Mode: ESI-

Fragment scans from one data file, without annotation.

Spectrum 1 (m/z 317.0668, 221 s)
[317.0667, 1000]

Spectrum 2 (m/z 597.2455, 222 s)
[111.0090, 59]
[223.0618, 726]
[528.1754, 116]
[597.2452, 1000]

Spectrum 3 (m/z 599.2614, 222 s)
[599.2615, 1000]

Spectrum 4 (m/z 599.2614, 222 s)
[225.0774, 166]
[530.1909, 110]
[599.2608, 1000]

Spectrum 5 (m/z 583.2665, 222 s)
[209.0821, 1000]
[514.1971, 341]
[583.2668, 735]

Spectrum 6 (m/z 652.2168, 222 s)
[78.9591, 1000]
[96.9696, 80]
[171.0064, 463]
[202.0788, 76]
[652.2163, 687]

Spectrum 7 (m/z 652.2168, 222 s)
[78.9593, 1000]
[171.0068, 551]
[652.2173, 216]

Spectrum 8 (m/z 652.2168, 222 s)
[652.2169, 1000]

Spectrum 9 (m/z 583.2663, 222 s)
[209.0819, 311]
[260.1167, 120]
[514.1960, 174]
[583.2661, 1000]

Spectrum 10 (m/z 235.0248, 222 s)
[235.0248, 1000]

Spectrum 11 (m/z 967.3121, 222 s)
[967.3121, 1000]

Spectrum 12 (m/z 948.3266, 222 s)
[948.3267, 1000]

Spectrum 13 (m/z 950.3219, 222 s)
[199.0976, 1000]
[948.3267, 47]
[950.3219, 738]

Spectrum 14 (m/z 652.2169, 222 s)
[78.9591, 122]
[171.0065, 323]
[202.0788, 44]
[411.1314, 13]
[565.1371, 19]
[566.1436, 18]
[583.1465, 33]
[652.2172, 1000]

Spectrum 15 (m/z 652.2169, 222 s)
[78.9591, 268]
[171.0065, 625]
[202.0788, 92]
[652.2166, 1000]

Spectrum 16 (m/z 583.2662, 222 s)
[202.0788, 63]
[209.0819, 291]
[260.1167, 123]
[514.1959, 169]
[583.2662, 1000]

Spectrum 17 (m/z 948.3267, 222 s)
[283.1302, 389]
[902.3211, 1000]

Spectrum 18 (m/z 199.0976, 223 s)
[155.1077, 1000]
[199.0973, 247]

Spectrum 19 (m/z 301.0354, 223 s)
[301.0354, 1000]

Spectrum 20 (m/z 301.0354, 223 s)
[283.0251, 157]
[301.0355, 1000]

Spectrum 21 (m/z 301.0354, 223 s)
[283.0247, 105]
[301.0351, 1000]

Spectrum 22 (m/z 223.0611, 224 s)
[223.0611, 1000]

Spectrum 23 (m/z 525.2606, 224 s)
[525.2606, 1000]

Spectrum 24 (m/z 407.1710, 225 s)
[163.0400, 99]
[223.0613, 1000]
[407.1708, 502]

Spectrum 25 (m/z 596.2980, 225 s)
[596.2979, 1000]

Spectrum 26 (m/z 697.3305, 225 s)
[697.3306, 1000]

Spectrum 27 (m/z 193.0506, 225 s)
[193.0506, 1000]

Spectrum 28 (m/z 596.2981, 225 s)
[153.0559, 159]
[223.0615, 716]
[527.2285, 131]
[528.1731, 134]
[596.2991, 1000]

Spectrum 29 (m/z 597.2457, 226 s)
[597.2457, 1000]

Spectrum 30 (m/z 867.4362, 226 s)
[173.0934, 184]
[285.1460, 1000]
[301.1409, 336]
[569.2834, 670]
[867.4331, 337]

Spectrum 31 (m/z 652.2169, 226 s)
[78.9592, 146]
[171.0065, 374]
[652.2164, 1000]

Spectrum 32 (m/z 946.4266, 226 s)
[199.0976, 435]
[200.1009, 46]
[292.1191, 86]
[883.4312, 1000]
[884.4341, 473]
[885.4378, 157]
[919.4078, 150]
[920.4109, 66]
[921.4083, 67]
[946.4266, 384]

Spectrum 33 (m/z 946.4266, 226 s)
[301.1406, 1000]
[585.2778, 640]

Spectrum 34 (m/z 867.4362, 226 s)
[867.4360, 1000]

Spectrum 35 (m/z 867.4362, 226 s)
[129.0670, 380]
[131.0827, 624]
[173.0931, 422]
[285.1455, 1000]
[301.1404, 338]
[569.2825, 559]

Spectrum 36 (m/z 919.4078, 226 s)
[292.1191, 86]
[883.4312, 1000]
[884.4341, 473]
[885.4378, 157]
[919.4078, 150]

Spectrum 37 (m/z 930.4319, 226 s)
[930.4319, 1000]

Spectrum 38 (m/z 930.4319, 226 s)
[129.0669, 188]
[171.0777, 143]
[301.1408, 1000]
[569.2831, 485]

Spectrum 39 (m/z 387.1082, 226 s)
[387.1082, 1000]

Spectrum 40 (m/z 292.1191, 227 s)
[292.1191, 1000]

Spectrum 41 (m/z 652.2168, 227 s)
[78.9591, 182]
[171.0066, 446]
[202.0788, 44]
[411.1329, 29]
[442.1276, 33]
[565.1372, 18]
[566.1445, 19]
[583.1467, 49]
[652.2172, 1000]

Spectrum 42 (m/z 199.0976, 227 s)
[199.0976, 1000]

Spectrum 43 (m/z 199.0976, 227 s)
[155.1077, 1000]
[199.0975, 504]

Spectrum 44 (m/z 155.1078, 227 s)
[155.1078, 1000]

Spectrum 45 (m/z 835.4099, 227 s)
[835.4098, 1000]

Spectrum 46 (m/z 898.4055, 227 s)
[898.4051, 1000]

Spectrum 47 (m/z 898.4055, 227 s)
[129.0670, 199]
[202.0788, 237]
[551.2722, 486]
[835.4085, 1000]

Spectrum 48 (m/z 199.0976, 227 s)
[155.1077, 1000]
[199.0974, 566]

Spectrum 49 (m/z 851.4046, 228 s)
[851.4047, 1000]

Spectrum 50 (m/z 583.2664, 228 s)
[261.0768, 197]
[262.0801, 32]
[583.2664, 1000]

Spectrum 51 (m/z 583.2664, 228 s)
[121.0295, 33]
[122.0375, 18]
[123.0088, 80]
[124.0171, 15]
[133.0296, 22]
[202.0788, 93]
[203.0819, 16]
[209.0819, 122]
[259.1086, 71]
[260.1166, 50]
[261.1238, 34]
[304.1064, 17]
[305.1160, 16]
[382.1534, 51]
[426.1418, 39]
[428.1225, 19]
[429.1297, 21]
[452.1928, 18]
[495.2134, 48]
[497.1927, 49]
[514.1940, 164]
[583.2661, 1000]

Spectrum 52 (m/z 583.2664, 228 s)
[121.0295, 19]
[123.0088, 97]
[202.0788, 45]
[209.0817, 127]
[259.1088, 55]
[260.1164, 66]
[261.1239, 49]
[304.1056, 20]
[382.1534, 34]
[394.1523, 18]
[426.1427, 20]
[428.1212, 41]
[438.1430, 49]
[452.1944, 30]
[495.2119, 22]
[496.1833, 24]
[497.1924, 98]
[514.1949, 135]
[583.2658, 1000]

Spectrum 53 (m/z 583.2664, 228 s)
[121.0297, 340]
[123.0089, 899]
[124.0168, 422]
[202.0788, 455]
[209.0822, 312]
[259.1092, 451]
[260.1167, 234]
[382.1534, 209]
[514.1936, 617]
[583.2671, 1000]

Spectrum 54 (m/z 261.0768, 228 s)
[261.0769, 1000]

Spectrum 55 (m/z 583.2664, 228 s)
[121.0296, 33]
[123.0087, 72]
[133.0294, 25]
[202.0788, 85]
[209.0819, 117]
[259.1084, 73]
[260.1161, 47]
[261.1242, 36]
[304.1059, 22]
[382.1540, 46]
[426.1424, 39]
[429.1289, 24]
[495.2132, 48]
[497.1927, 53]
[514.1941, 165]
[583.2660, 1000]

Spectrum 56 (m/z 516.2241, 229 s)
[516.2240, 1000]

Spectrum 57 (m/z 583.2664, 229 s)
[123.0088, 88]
[202.0788, 126]
[209.0818, 122]
[259.1087, 74]
[260.1165, 60]
[382.1534, 57]
[426.1432, 42]
[495.2127, 48]
[497.1920, 59]
[514.1935, 157]
[583.2661, 1000]

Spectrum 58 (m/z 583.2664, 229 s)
[209.0822, 291]
[260.1169, 124]
[514.1965, 150]
[583.2667, 1000]

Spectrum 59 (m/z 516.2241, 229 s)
[202.0788, 74]
[227.0926, 623]
[447.1540, 103]
[516.2241, 1000]

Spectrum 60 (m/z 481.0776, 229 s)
[481.0776, 1000]

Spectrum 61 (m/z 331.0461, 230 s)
[331.0461, 1000]

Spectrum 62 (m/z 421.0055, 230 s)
[341.0487, 61]
[421.0060, 1000]

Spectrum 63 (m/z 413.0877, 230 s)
[181.0141, 209]
[413.0875, 1000]
